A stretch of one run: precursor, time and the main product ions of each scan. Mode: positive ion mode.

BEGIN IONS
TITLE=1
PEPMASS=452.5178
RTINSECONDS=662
127.035 96
199.102 82
199.999 73
226.255 85
242.967 78
283.246 106
287.040 89
320.333 76
386.857 75
395.723 82
424.241 96
447.529 85
449.485 94
452.519 999
END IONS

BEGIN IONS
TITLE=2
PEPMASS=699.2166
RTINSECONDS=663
158.962 186
226.954 295
362.930 127
430.913 223
460.223 118
519.242 133
560.275 123
561.287 202
620.302 326
639.197 580
640.198 148
641.193 534
642.200 228
699.219 999
END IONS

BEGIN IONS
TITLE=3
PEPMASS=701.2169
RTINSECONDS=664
158.966 257
226.952 337
362.928 219
430.915 308
459.218 160
560.276 197
620.296 271
621.302 241
639.193 397
640.198 302
641.194 358
642.189 225
699.216 896
701.216 999
END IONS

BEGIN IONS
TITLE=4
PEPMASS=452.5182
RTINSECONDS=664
210.884 113
249.934 77
271.080 79
287.189 72
315.151 72
318.886 97
348.134 77
365.159 89
378.042 81
385.145 72
385.234 72
450.270 95
450.365 81
452.520 999
END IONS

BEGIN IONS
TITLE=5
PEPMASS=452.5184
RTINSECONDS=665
158.970 54
226.953 51
245.109 34
256.984 35
284.947 35
298.172 37
299.149 38
385.176 62
393.217 35
419.313 35
449.190 37
449.376 44
450.245 64
452.518 999
END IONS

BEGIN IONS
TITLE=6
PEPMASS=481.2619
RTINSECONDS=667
122.098 68
189.086 68
209.045 98
228.236 74
255.281 79
270.318 74
344.938 73
420.885 68
428.732 92
441.300 321
442.306 157
478.791 80
479.251 140
481.264 999
END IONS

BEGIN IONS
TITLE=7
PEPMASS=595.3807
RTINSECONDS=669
158.974 82
226.950 110
229.196 71
289.261 69
294.941 69
315.190 76
319.220 93
331.169 71
525.290 130
526.299 99
593.322 93
593.462 112
593.497 101
595.383 999
END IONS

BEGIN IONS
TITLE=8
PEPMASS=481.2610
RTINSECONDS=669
149.021 41
226.948 45
242.295 41
270.328 62
277.910 56
355.129 45
373.214 51
393.219 40
441.071 50
441.302 133
442.307 44
461.345 41
466.451 41
481.264 999
END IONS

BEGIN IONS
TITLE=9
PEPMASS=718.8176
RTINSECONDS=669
163.112 122
226.953 145
242.925 201
243.946 191
276.177 124
460.132 126
515.890 153
598.420 132
707.462 130
710.064 132
716.423 185
716.514 124
716.797 132
718.821 999
END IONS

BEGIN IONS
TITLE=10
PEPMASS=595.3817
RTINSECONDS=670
129.991 89
158.961 130
173.076 91
226.954 240
319.225 121
362.931 128
388.847 125
456.844 83
482.756 107
509.275 89
517.485 125
525.296 134
526.287 97
595.383 999
END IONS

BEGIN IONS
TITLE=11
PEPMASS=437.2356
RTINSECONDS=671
97.100 40
129.979 38
184.887 36
252.872 38
320.872 48
366.914 36
371.277 34
372.947 41
406.220 38
434.199 37
434.280 64
434.709 47
435.218 64
437.234 999
END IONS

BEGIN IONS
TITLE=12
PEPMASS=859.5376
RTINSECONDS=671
226.946 170
441.296 179
461.801 104
495.579 177
503.241 391
504.245 189
537.846 118
794.519 118
855.593 115
856.320 127
857.047 102
857.325 106
857.520 447
859.536 999
END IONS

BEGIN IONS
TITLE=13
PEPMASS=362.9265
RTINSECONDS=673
158.964 584
159.968 116
197.983 82
202.044 88
226.952 999
252.880 68
277.756 67
293.215 75
301.176 70
359.130 94
360.099 81
360.133 101
361.107 161
361.152 211
END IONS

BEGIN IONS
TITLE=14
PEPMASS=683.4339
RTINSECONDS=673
158.961 123
362.933 51
439.206 49
446.885 48
453.299 49
522.592 53
559.254 51
617.484 65
650.386 49
664.937 53
680.450 76
681.511 58
681.648 48
683.433 999
END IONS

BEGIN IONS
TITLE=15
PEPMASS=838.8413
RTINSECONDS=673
158.963 147
226.951 999
238.815 130
362.923 137
363.927 139
430.912 282
498.896 199
566.887 236
634.876 193
702.862 334
770.843 175
771.482 152
819.778 141
835.649 143
END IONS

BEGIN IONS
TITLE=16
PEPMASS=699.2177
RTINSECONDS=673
158.964 412
189.095 162
226.952 599
362.926 306
430.909 547
459.214 231
498.904 248
519.243 198
620.295 221
639.201 331
641.195 343
642.194 289
697.433 208
699.218 999
END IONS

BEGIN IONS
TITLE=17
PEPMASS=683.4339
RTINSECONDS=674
137.094 75
199.130 89
226.950 179
253.160 82
352.361 84
356.178 82
498.905 75
563.517 73
613.925 91
614.339 76
665.445 96
681.476 97
681.514 131
683.430 999
END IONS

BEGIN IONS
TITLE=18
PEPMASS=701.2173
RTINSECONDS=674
158.963 262
226.951 999
294.939 276
362.928 427
430.914 516
431.912 454
498.894 242
620.296 251
639.196 278
640.193 201
641.196 449
698.484 228
699.216 438
701.209 691
END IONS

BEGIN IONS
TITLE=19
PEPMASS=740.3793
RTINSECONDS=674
226.952 60
265.965 66
459.226 47
473.234 93
474.232 46
559.268 656
560.274 260
587.264 198
589.246 46
619.287 999
620.294 378
621.292 53
622.297 57
737.511 66
END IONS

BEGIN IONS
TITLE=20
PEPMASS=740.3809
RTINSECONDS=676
158.967 124
226.951 257
401.926 107
430.910 96
473.224 107
559.267 636
560.270 216
587.257 111
588.265 97
619.291 999
620.291 625
621.292 176
737.550 114
737.618 132
END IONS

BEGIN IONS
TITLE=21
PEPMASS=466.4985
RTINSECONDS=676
129.990 94
242.244 130
261.257 87
270.280 84
350.998 87
363.926 90
449.450 104
463.278 249
463.296 169
463.779 164
464.261 121
464.296 247
464.513 167
466.497 999
END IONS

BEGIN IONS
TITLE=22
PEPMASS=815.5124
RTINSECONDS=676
214.141 126
226.948 158
265.959 150
292.208 140
362.934 162
405.264 126
522.570 162
533.845 201
683.440 134
793.894 120
811.601 130
813.538 126
813.650 138
815.510 999
END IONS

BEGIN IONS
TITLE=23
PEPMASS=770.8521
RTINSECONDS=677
226.950 999
265.960 130
294.940 122
362.928 123
430.912 408
498.899 355
566.887 144
634.879 356
635.885 122
702.859 175
734.475 113
757.499 134
767.518 127
770.848 202
END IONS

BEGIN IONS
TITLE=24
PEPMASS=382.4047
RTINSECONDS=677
107.964 72
108.084 101
147.111 72
209.057 71
226.962 77
273.180 58
279.187 57
323.955 65
342.205 60
382.405 999
END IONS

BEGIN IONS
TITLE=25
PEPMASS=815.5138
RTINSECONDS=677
141.129 111
226.956 148
258.169 115
359.732 117
411.503 140
522.634 115
610.310 111
722.464 119
723.483 121
775.751 113
786.928 117
794.057 121
813.525 139
815.510 999
END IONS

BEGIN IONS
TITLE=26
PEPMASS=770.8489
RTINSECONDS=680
158.963 254
226.952 999
362.920 614
430.916 557
498.902 670
566.892 552
605.905 261
634.874 557
702.866 320
739.491 199
758.007 302
765.637 177
767.461 210
768.897 204
END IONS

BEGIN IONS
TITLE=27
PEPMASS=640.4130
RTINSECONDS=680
226.941 336
269.960 230
287.151 239
309.005 234
435.171 212
436.870 292
451.010 225
498.902 283
569.310 552
637.463 570
638.391 283
638.480 248
638.740 256
640.410 999
END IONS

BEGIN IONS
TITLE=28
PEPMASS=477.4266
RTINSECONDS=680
215.107 184
239.151 159
243.948 170
271.106 155
272.980 155
275.079 220
284.289 216
343.043 173
445.696 188
459.279 382
474.496 155
475.294 184
475.419 202
477.425 999
END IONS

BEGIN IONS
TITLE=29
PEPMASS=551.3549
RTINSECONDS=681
186.089 103
325.190 103
335.255 95
473.110 97
481.258 488
492.548 87
508.548 136
544.769 91
548.556 126
548.612 126
549.284 241
549.566 105
549.790 95
551.354 999
END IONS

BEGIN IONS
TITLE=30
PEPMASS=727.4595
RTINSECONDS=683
226.949 125
238.896 96
272.179 89
284.913 94
388.853 149
446.386 93
461.772 93
635.902 94
686.435 144
724.137 93
725.403 129
725.626 94
725.664 100
727.461 999
END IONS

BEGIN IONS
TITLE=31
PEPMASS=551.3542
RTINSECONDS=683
173.079 126
254.280 209
328.114 137
371.235 118
423.177 114
425.210 168
437.262 160
481.265 280
482.267 110
548.324 112
548.585 185
549.282 158
549.366 129
551.358 999
END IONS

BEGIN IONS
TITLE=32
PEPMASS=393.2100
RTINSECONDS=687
90.975 38
158.964 203
220.052 52
226.950 100
258.118 38
275.158 34
277.132 36
327.213 35
349.293 39
362.696 46
381.372 60
390.248 37
391.261 47
393.210 999
END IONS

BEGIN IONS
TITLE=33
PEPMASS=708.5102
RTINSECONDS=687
226.951 153
439.204 253
440.203 98
495.264 999
496.268 158
551.327 360
559.261 123
607.380 171
608.382 88
639.410 109
663.456 489
664.457 417
704.810 98
708.511 470
END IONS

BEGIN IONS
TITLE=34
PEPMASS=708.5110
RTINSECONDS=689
383.139 51
439.203 225
440.202 94
495.265 999
496.268 166
497.268 42
551.327 756
552.333 153
607.387 165
608.395 77
663.454 619
664.456 322
665.452 70
708.511 742
END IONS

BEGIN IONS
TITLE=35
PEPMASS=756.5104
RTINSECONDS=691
94.089 420
227.007 184
331.819 100
366.327 103
424.380 98
663.624 124
685.602 999
686.605 688
687.612 309
688.610 117
692.635 96
719.167 110
753.605 148
754.616 108
END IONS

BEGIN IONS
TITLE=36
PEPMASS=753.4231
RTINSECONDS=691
94.089 154
237.214 58
259.197 83
431.022 119
496.459 65
503.446 57
663.609 64
683.617 64
685.605 999
686.606 382
687.616 162
739.480 68
750.720 72
751.713 107
END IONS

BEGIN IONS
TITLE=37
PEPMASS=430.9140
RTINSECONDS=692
159.044 77
165.172 60
227.064 999
228.066 103
229.071 53
293.364 63
345.299 54
361.333 53
363.121 64
411.970 58
415.453 55
428.427 65
428.938 64
429.389 54
END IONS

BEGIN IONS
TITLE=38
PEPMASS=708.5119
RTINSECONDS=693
383.329 23
439.421 142
440.425 49
495.511 595
496.515 194
497.519 33
551.601 292
552.604 120
553.607 31
607.692 151
608.696 76
663.783 999
664.786 567
665.789 141
END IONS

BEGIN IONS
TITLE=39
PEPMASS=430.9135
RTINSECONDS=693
91.023 63
159.043 116
166.996 57
184.985 50
225.033 53
225.993 45
227.062 999
229.068 49
259.242 52
285.222 54
295.082 44
295.121 52
428.489 48
429.388 54
END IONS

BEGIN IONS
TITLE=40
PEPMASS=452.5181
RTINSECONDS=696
158.968 95
182.892 67
210.986 64
254.284 64
257.064 76
268.290 56
268.769 62
298.239 87
298.301 73
412.968 61
416.969 59
419.252 59
450.745 79
452.513 999
END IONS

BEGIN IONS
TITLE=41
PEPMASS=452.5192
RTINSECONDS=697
107.089 49
189.018 58
214.251 69
232.132 66
242.278 76
251.013 54
256.296 62
384.186 65
385.146 58
415.752 54
417.263 58
452.518 999
END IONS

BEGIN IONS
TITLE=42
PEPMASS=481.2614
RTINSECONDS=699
122.095 50
155.032 47
193.121 47
209.055 50
226.266 62
226.956 53
232.134 74
281.000 49
293.162 61
440.314 49
441.294 250
442.302 85
479.263 65
481.263 999
END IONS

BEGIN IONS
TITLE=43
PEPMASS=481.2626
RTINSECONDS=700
158.962 103
198.235 65
202.942 68
226.251 91
254.283 199
255.287 81
338.128 67
441.296 212
442.302 71
446.780 67
464.511 108
478.539 86
479.242 86
481.262 999
END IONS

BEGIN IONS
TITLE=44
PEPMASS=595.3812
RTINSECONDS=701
226.954 130
307.254 73
362.923 145
397.256 85
492.547 73
493.550 75
520.585 81
525.285 192
526.304 109
593.282 115
593.373 99
593.411 76
593.508 75
595.382 999
END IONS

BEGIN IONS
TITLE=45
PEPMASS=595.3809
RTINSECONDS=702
162.941 65
226.950 128
282.306 62
296.336 62
362.914 86
430.925 71
436.146 67
509.272 71
525.288 164
526.288 65
530.522 89
593.337 76
593.638 78
595.381 999
END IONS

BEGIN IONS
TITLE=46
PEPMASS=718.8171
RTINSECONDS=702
129.992 137
134.017 110
226.953 252
301.179 133
362.930 220
366.730 115
524.834 131
581.339 121
605.741 121
686.968 115
715.420 151
716.814 135
717.190 131
718.808 999
END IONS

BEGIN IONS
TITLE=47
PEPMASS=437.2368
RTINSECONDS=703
101.058 47
155.072 46
184.885 41
186.087 51
217.085 46
244.945 37
301.182 48
303.159 37
311.000 46
320.865 43
367.106 46
390.102 40
435.212 43
437.235 999
END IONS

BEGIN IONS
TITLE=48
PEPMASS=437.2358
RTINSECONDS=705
159.003 372
163.023 380
184.933 999
229.006 380
233.033 339
266.023 504
287.102 347
301.064 363
320.936 355
368.334 330
434.320 330
434.380 372
435.320 545
435.368 330
END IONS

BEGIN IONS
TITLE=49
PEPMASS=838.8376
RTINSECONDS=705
159.001 180
217.158 114
227.005 999
228.009 103
230.200 94
363.011 217
431.016 243
432.016 111
499.021 112
567.027 324
568.027 108
635.038 115
703.036 154
771.674 109
END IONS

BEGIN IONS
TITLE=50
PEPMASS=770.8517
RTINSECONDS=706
108.132 145
207.201 121
227.060 999
266.088 177
363.100 374
415.464 119
431.118 402
470.140 155
499.138 366
567.162 328
635.177 267
703.198 229
768.853 131
769.082 161
END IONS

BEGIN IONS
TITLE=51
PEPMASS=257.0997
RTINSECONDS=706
187.195 642
189.177 999
195.230 624
238.179 749
240.248 839
255.209 713
255.235 696
END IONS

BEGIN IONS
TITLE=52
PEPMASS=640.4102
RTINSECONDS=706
122.156 362
140.139 312
218.183 300
227.058 600
233.206 306
243.238 437
266.091 481
301.102 337
375.377 437
569.591 999
603.762 368
636.635 312
637.658 437
637.808 350
END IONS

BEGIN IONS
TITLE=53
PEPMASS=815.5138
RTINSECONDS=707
205.140 631
227.063 999
355.083 694
369.420 620
499.150 694
522.853 610
590.700 641
665.761 599
783.913 599
784.140 599
788.891 631
791.269 631
798.672 599
812.969 705
END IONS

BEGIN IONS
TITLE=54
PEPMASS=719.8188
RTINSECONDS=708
206.197 435
213.251 480
227.063 999
287.325 488
442.532 442
496.840 404
511.600 435
564.673 396
590.661 381
598.681 389
604.692 381
651.741 480
672.930 374
701.648 458
END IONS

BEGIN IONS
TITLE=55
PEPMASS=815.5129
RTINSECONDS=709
113.098 429
227.010 999
266.037 462
363.016 735
427.380 446
466.652 512
470.051 595
503.445 528
555.495 438
561.492 462
720.065 512
778.296 495
792.772 504
798.123 537
END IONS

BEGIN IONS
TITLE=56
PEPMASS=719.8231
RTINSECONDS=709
138.105 454
159.004 609
175.173 518
227.010 999
267.037 454
273.236 472
446.960 454
499.040 463
522.732 572
631.060 463
649.606 554
672.109 527
689.638 590
716.993 917
END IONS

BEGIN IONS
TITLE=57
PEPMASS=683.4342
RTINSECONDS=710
115.110 412
130.017 465
314.280 429
363.021 561
406.848 421
417.366 421
439.388 429
495.700 534
521.452 482
570.893 421
579.740 465
601.444 648
613.486 999
613.586 578
END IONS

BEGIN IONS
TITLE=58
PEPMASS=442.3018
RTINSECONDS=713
130.048 739
153.169 698
266.091 547
317.231 575
317.317 602
356.045 616
367.312 602
388.957 588
401.462 575
437.934 671
439.444 999
439.706 547
440.357 575
440.483 534
END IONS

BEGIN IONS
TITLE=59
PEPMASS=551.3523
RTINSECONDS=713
169.016 85
173.167 88
227.063 151
266.103 82
365.348 92
481.495 437
482.502 114
492.794 95
508.787 999
509.794 279
548.645 116
549.593 82
549.748 107
549.803 116
END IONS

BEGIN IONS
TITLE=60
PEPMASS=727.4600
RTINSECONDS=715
208.188 131
227.006 197
431.013 288
459.034 138
515.371 121
538.356 178
593.484 126
685.599 999
686.601 407
707.556 128
710.031 148
724.724 148
725.610 202
725.830 121
END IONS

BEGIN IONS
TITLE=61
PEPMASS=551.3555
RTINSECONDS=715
215.150 117
227.008 155
272.238 141
448.287 127
481.316 115
481.377 443
487.884 131
488.034 127
508.669 999
508.920 143
509.680 363
540.481 113
549.016 127
549.415 178
END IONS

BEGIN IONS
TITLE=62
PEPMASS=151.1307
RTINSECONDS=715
80.898 229
91.078 183
105.081 166
106.090 170
108.104 204
120.109 344
121.118 378
133.113 200
134.131 455
135.137 999
136.142 671
END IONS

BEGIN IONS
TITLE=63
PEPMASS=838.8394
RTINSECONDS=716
119.120 128
159.003 394
227.010 999
363.016 264
431.017 308
453.082 132
499.021 140
567.030 398
568.023 146
635.028 206
703.036 402
705.060 162
771.678 140
827.339 152
END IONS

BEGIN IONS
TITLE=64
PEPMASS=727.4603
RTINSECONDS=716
122.128 634
151.111 200
199.143 196
227.013 254
252.939 258
363.019 250
461.168 219
657.543 254
679.587 196
685.603 999
686.614 331
689.121 200
719.061 208
725.631 265
END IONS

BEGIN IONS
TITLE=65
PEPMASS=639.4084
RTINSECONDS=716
133.025 579
135.959 545
159.000 624
165.057 545
191.224 658
227.003 704
261.227 636
266.027 738
506.704 568
569.457 999
575.606 624
635.543 545
637.548 874
637.652 556
END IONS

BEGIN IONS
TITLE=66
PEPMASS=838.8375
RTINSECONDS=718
159.043 162
159.116 100
227.063 999
363.102 173
367.261 99
431.124 159
499.152 156
567.168 235
635.191 108
641.354 99
703.215 293
771.867 143
772.886 95
783.355 102
END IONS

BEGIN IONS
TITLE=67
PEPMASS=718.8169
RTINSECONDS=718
227.064 710
295.070 434
311.171 558
363.108 447
387.994 467
431.133 815
466.289 414
529.105 493
555.176 401
715.705 427
715.768 999
716.784 651
716.848 414
717.157 638
END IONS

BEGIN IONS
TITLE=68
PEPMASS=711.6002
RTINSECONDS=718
130.048 500
227.069 981
282.978 490
381.337 472
441.510 564
443.101 555
492.779 463
495.513 740
505.087 574
631.486 463
663.836 546
669.774 490
707.832 481
709.865 999
END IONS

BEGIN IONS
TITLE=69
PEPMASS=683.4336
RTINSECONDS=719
108.024 757
157.843 878
244.064 726
363.109 817
373.906 742
397.780 999
402.958 742
425.516 742
436.513 681
470.155 817
504.586 726
557.143 711
613.641 832
668.909 757
END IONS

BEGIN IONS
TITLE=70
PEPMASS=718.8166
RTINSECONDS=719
227.063 999
266.098 172
285.283 210
398.459 189
431.122 252
436.497 242
459.522 179
583.169 172
670.784 172
690.792 186
701.465 175
715.769 557
716.979 235
717.162 263
END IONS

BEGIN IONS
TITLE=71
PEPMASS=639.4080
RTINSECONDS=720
162.053 327
172.151 305
227.008 732
301.255 521
363.018 566
485.394 322
497.817 333
505.257 444
519.989 327
569.460 999
570.457 366
636.660 494
637.473 355
637.530 316
END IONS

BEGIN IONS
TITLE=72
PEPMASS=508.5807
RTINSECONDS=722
122.097 54
256.260 84
265.961 76
270.317 49
289.686 58
313.217 55
381.186 56
384.738 55
437.235 72
441.362 52
481.990 51
505.460 61
506.544 53
508.582 999
END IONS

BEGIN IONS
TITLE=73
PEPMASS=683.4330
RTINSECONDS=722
158.965 55
226.950 235
299.087 58
321.221 66
430.905 67
439.265 56
504.827 56
508.658 61
531.986 69
537.366 59
607.389 62
614.338 69
681.529 68
683.435 999
END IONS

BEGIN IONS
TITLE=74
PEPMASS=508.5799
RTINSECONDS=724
199.096 60
226.953 41
238.254 38
256.267 34
305.899 34
435.232 36
437.237 75
441.302 52
442.311 41
473.260 36
476.243 36
492.543 50
506.551 102
508.579 999
END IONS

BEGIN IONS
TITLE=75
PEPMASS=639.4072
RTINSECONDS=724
108.086 144
226.949 223
227.202 86
271.056 86
317.210 75
362.301 215
362.918 130
363.927 120
367.074 86
569.316 123
575.361 99
637.455 109
637.470 85
639.406 999
END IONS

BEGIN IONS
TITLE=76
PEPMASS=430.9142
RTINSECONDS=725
133.111 77
159.002 368
198.022 68
201.087 72
227.007 999
228.011 64
229.019 61
261.192 65
349.255 62
363.014 164
428.368 62
428.407 64
429.273 68
429.339 138
END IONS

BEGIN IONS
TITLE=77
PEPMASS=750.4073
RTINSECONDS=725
157.141 46
159.002 71
227.004 118
686.645 49
693.512 77
694.532 65
709.550 999
709.630 47
710.557 502
711.548 488
712.554 262
747.022 132
747.429 50
748.023 179
END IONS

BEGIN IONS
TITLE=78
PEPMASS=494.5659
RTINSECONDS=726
149.175 227
159.003 218
213.056 193
227.007 999
289.160 214
319.738 269
363.021 290
378.702 210
379.803 185
419.324 206
427.404 227
491.429 302
492.577 248
492.655 365
END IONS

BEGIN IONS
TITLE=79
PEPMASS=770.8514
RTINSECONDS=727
159.004 335
227.006 999
228.006 95
239.883 88
266.037 74
363.012 292
369.657 74
431.015 333
499.019 321
500.025 75
567.028 272
635.019 110
702.563 87
759.884 82
END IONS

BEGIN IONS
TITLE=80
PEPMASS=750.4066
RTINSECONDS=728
226.952 29
653.319 24
654.320 28
693.344 61
694.346 30
695.343 47
709.380 999
710.383 526
711.379 548
712.379 223
713.384 55
746.841 52
747.845 39
748.860 33
END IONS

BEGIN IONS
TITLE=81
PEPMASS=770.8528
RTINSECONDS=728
108.083 194
158.967 189
226.950 999
226.988 166
294.936 330
362.924 346
401.934 192
430.913 419
498.902 285
566.892 300
634.879 197
702.861 235
768.499 363
770.852 257
END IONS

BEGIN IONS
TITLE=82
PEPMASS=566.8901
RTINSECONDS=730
158.962 913
170.078 168
226.952 999
282.315 210
294.943 561
362.926 925
363.933 228
430.912 588
510.557 171
522.558 254
523.557 370
536.578 192
564.345 171
565.342 186
END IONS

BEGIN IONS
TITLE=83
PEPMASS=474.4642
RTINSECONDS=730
116.060 58
145.052 58
147.003 72
152.153 71
165.018 76
173.078 62
226.947 62
271.086 80
350.164 59
471.302 72
471.339 63
472.273 64
472.491 131
474.463 999
END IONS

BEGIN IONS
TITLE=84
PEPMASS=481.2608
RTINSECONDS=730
158.960 61
241.273 74
249.255 65
254.293 65
257.102 56
263.954 55
347.413 59
413.189 61
422.411 53
441.300 255
452.478 54
479.208 81
479.533 68
481.261 999
END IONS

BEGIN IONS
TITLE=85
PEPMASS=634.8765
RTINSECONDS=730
158.965 484
199.096 96
226.746 91
226.950 999
247.210 126
294.937 166
362.925 409
430.914 398
474.311 119
498.899 118
562.290 128
566.903 144
569.311 157
617.428 91
END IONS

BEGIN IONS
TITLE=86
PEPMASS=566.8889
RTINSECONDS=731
67.939 92
158.963 487
159.965 119
226.951 999
227.259 89
294.940 253
295.941 136
362.926 741
430.913 384
431.920 131
466.526 107
523.565 131
563.551 89
564.645 118
END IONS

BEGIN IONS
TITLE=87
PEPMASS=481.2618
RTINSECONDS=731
142.058 49
148.118 49
220.136 67
259.283 50
289.091 49
441.302 164
442.297 73
447.252 57
453.495 48
464.535 63
478.528 87
479.275 107
479.532 48
481.261 999
END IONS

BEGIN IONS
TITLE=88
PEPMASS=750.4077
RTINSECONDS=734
693.521 33
709.557 999
710.560 542
711.557 560
712.559 182
713.560 39
END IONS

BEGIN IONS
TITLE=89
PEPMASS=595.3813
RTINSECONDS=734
91.999 365
130.106 365
159.003 344
227.004 837
259.979 331
363.023 412
436.412 351
525.417 992
526.417 999
550.717 493
558.694 472
574.564 412
592.764 486
593.564 418
END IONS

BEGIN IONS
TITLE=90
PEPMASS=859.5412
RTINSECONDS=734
227.005 999
266.022 538
295.013 512
297.140 422
507.477 337
519.475 344
809.009 363
845.252 357
846.766 337
856.267 350
856.553 493
856.797 577
857.270 376
857.698 370
END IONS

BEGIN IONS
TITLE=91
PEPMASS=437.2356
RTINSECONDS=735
140.907 714
187.229 714
233.048 714
302.975 555
320.966 999
344.394 856
369.064 888
386.120 603
394.417 587
405.355 619
419.340 603
432.443 571
434.304 904
435.399 635
END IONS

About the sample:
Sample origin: Cyanobacteria
Acquired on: maXis
Preparation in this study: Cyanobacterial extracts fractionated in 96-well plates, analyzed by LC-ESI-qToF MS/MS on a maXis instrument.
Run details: method: LC-ESI-qToF MS/MS, maXis
Title: Cyanobacteria
MassIVE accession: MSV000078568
